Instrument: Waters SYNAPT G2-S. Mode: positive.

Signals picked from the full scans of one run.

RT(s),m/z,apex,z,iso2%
185,143.086,7.3e2,-,-
189,319.130,1.3e3,-,-
189,469.168,1.1e3,-,-
189,177.091,6.9e2,-,-
189,475.122,4.4e2,-,-
194,201.126,2.0e3,-,-
194,265.143,2.0e3,-,-
194,159.118,1.9e3,-,-
194,147.118,1.4e3,-,-
194,173.133,1.0e3,-,-
194,128.063,1.0e3,-,-
194,249.148,9.9e2,-,-
194,189.127,8.6e2,-,-
194,288.126,5.4e2,-,-
194,271.096,4.7e2,-,-
197,421.147,1.3e3,-,-
197,273.167,1.2e3,-,-
197,261.113,5.9e2,-,-
197,177.958,3.7e2,-,-
202,277.070,1.5e3,-,-
202,117.935,9.5e2,-,-
202,102.014,5.2e2,-,-
205,287.146,1.5e3,-,-
205,411.199,1.5e3,-,-
205,229.142,1.0e3,-,-
205,264.124,8.5e2,-,-
205,393.150,6.7e2,-,-
205,239.126,6.1e2,-,-
205,236.171,5.8e2,-,-
205,277.106,5.2e2,-,-
209,385.114,1.8e3,-,-
209,117.071,1.4e3,-,-
209,428.158,9.4e2,-,-
209,280.097,5.9e2,-,-
209,422.150,3.8e2,-,-
214,401.112,1.7e3,-,-
214,247.094,1.2e3,-,-
214,401.142,8.6e2,-,-
214,309.169,6.5e2,-,-
214,469.203,6.3e2,-,-
214,222.112,5.3e2,-,-
214,195.102,4.8e2,-,-
214,363.103,4.2e2,-,-
214,187.076,3.8e2,-,-
217,461.106,1.8e3,-,-
217,187.127,4.2e2,-,-
222,307.115,1.6e3,-,-
222,136.932,1.2e3,-,-
225,146.061,9.0e2,-,-
225,179.066,6.7e2,-,-
225,147.045,6.2e2,-,-
225,220.096,5.6e2,-,-
225,303.074,5.5e2,-,-
225,197.915,4.2e2,-,-
230,233.117,2.0e3,-,-
230,199.181,1.9e3,-,-
230,497.125,1.6e3,-,-
230,271.152,1.5e3,-,-
230,423.128,1.5e3,-,-
230,421.111,1.4e3,-,-
230,543.146,6.5e2,-,-
230,389.120,5.9e2,-,-
230,467.154,5.0e2,-,-
230,465.136,4.6e2,-,-
230,103.957,3.4e2,-,-
230,245.117,2.6e2,-,-
234,153.019,1.6e3,-,-
234,173.133,8.4e2,-,-
234,433.113,3.8e2,-,-
234,156.043,2.8e2,-,-
237,147.081,4.1e2,-,-
242,105.034,1.9e3,-,-
242,399.162,1.3e3,-,-
242,233.014,9.5e2,-,-
242,364.061,7.9e2,-,-
242,268.097,7.6e2,-,-
242,277.142,5.1e2,-,-
242,395.134,3.9e2,-,-
242,181.072,3.5e2,-,-
242,303.134,3.0e2,-,-
245,409.148,1.7e3,-,-
245,333.132,7.9e2,-,-
245,261.109,5.9e2,-,-
245,191.934,4.6e2,-,-
245,309.081,2.3e2,-,-
250,357.152,7.3e2,-,-
254,457.205,1.2e3,-,-
254,523.253,1.1e3,-,-
254,523.271,6.3e2,-,-
254,237.111,5.0e2,-,-
258,143.086,2.1e3,-,-
258,147.117,2.0e3,-,-
258,131.086,2.0e3,-,-
258,159.117,1.9e3,-,-
258,183.117,1.7e3,-,-
258,235.096,1.6e3,-,-
258,305.100,1.6e3,-,-
258,141.071,1.5e3,-,-
258,209.117,1.4e3,-,-
258,232.997,1.4e3,-,-
